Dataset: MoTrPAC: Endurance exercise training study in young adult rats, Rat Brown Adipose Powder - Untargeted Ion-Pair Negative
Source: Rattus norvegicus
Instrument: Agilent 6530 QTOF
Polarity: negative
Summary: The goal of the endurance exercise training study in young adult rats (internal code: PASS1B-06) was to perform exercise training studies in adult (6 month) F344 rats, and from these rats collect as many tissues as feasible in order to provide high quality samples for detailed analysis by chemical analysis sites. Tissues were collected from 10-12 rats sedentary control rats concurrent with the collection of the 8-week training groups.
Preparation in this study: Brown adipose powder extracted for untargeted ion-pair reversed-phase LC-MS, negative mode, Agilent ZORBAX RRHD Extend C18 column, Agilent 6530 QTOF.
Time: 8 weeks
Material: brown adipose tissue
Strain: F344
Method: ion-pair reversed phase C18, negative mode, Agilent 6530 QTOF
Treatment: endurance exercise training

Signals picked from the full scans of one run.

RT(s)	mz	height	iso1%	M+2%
303	201.958	2.9e3	-	-
303	370.922	2.6e3	-	-
304	480.985	3.3e3	-	-
305	605.910	3.0e3	39	-
307	1037.929	1.3e4	-	-
307	1079.946	3.9e3	-	-
307	491.964	3.0e3	-	-
307	1052.947	2.5e3	-	-
308	118.925	5.2e3	-	-
308	434.952	3.8e3	-	-
308	435.965	3.8e3	-	-
308	516.956	3.3e3	-	-
308	471.938	2.9e3	-	-
309	498.983	3.1e3	-	-
309	574.949	2.6e3	-	-
309	483.891	2.5e3	-	-
310	413.984	2.7e3	-	-
311	517.141	3.8e3	-	-
311	368.924	3.6e3	-	-
311	331.981	2.9e3	-	-
311	573.968	2.8e3	-	-
312	216.854	4.9e3	-	-
312	480.991	3.4e3	29	56
312	353.963	2.9e3	-	-
313	447.060	8.4e3	28	-
313	525.005	6.6e3	35	-
313	463.024	4.7e3	27	-
315	289.882	3.8e3	-	-
315	274.104	2.9e3	-	-
317	871.140	2.7e3	-	-
318	623.883	2.9e3	-	-
319	543.021	8.5e3	23	-
319	557.985	6.1e3	50	-
319	913.094	5.7e3	25	-
319	529.925	5.5e3	-	-
319	560.993	5.2e3	-	-
319	566.960	3.4e3	41	-
319	531.920	3.1e3	-	-
319	944.027	2.9e3	-	-
319	207.967	2.7e3	-	-
